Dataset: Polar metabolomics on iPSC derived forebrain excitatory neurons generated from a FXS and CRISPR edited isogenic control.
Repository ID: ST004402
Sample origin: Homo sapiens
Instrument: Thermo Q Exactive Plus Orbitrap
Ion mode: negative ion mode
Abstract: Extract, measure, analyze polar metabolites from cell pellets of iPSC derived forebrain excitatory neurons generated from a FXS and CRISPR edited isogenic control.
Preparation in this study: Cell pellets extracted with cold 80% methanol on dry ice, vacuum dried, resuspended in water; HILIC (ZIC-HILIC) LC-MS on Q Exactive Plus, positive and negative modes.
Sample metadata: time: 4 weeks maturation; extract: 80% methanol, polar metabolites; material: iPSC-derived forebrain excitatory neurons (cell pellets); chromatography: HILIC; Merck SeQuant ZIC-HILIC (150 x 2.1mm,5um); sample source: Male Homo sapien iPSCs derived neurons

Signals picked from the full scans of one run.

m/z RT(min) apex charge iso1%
130.086 10.98 6.3e5 - -
93.033 11.01 4.3e5 - -
128.034 11.03 3.0e5 - -
194.936 11.05 7.7e5 - -
83.024 11.05 4.1e5 - -
96.959 11.10 1.6e7 1 0
130.086 11.10 6.0e5 - -
174.937 11.10 4.5e5 - -
89.023 11.10 4.3e5 - -
134.046 11.10 4.2e5 - -
91.029 11.10 4.1e5 - -
138.970 11.10 3.2e5 - -
194.927 11.13 2.7e6 - -
121.051 11.13 4.9e5 - -
93.033 11.13 4.1e5 - -
216.909 11.13 2.9e5 - -
148.051 11.15 5.0e5 1 8
111.008 11.22 8.5e5 - -
173.008 11.22 3.6e5 1 8
83.024 11.22 3.4e5 - -
129.018 11.22 2.7e5 - -
80.964 11.25 2.8e5 - -
130.086 11.27 6.0e5 - -
191.019 11.30 6.6e6 1 7
96.968 11.30 4.0e6 - -
91.029 11.30 4.2e5 - -
78.958 11.32 2.2e6 - -
175.024 11.32 3.8e5 - -
106.040 11.40 2.4e6 - -
78.958 11.42 2.1e6 - -
130.086 11.42 6.2e5 - -
83.024 11.44 6.8e5 - -
91.029 11.44 5.2e5 - -
148.051 11.44 4.5e5 - -
80.964 11.44 3.0e5 - -
80.964 11.59 3.6e5 - -
83.024 11.69 7.0e5 1 4
91.029 11.69 4.7e5 - -
92.024 11.69 4.2e5 - -
136.051 11.69 3.8e5 - -
121.051 11.69 3.8e5 - -
81.044 11.69 2.9e5 - -
108.019 11.69 2.7e5 - -
93.033 11.81 4.8e5 1 9
91.029 11.83 4.3e5 - -
92.024 11.83 2.9e5 - -
78.958 11.88 1.6e6 - -
96.968 11.90 2.8e6 - -
130.086 11.93 5.7e5 - -
134.035 11.93 3.2e5 - -
107.035 11.98 9.6e5 - -
78.958 12.03 1.5e6 - -
93.033 12.03 4.0e5 - -
106.040 12.05 4.4e6 - -
107.035 12.05 2.4e6 - -
83.024 12.05 8.8e5 - -
91.029 12.05 6.4e5 - -
122.035 12.05 5.9e5 - -
134.035 12.05 5.5e5 - -
136.051 12.05 5.5e5 - -
121.051 12.05 5.4e5 - -
120.056 12.05 4.1e5 - -
90.008 12.05 3.7e5 - -
107.024 12.05 3.3e5 - -
111.019 12.05 2.8e5 - -
128.034 12.05 2.6e5 - -
106.040 12.17 3.2e6 - -
83.024 12.27 5.0e5 - -
106.040 12.29 3.9e6 - -
91.029 12.29 4.9e5 - -
134.046 12.29 3.3e5 - -
130.086 12.32 5.4e5 - -
93.033 12.32 4.3e5 - -
83.024 12.41 5.4e5 - -
130.086 12.41 4.6e5 - -
91.029 12.41 4.4e5 - -
93.033 12.41 4.0e5 - -
80.964 12.41 2.7e5 - -
130.086 12.48 4.4e5 - -
196.894 12.48 3.0e5 - -
80.964 12.53 2.7e5 - -
106.040 12.56 4.0e6 - -
83.024 12.56 7.4e5 - -
91.029 12.56 5.2e5 1 7
89.023 12.58 4.8e5 - -
134.046 12.58 3.2e5 - -
83.024 12.61 5.1e5 - -
145.097 12.61 4.0e5 - -
93.033 12.68 4.4e5 - -
91.029 12.68 3.2e5 - -
320.062 12.73 9.4e6 1 12
110.024 12.73 4.4e5 1 8
302.052 12.73 5.6e6 1 13
240.051 12.73 1.4e6 1 10
342.044 12.73 2.7e5 1 15
419.988 12.75 4.5e5 1 21
145.097 12.82 4.8e5 - -
91.029 12.82 4.1e5 - -
134.046 12.82 3.2e5 - -
80.964 12.82 2.8e5 - -
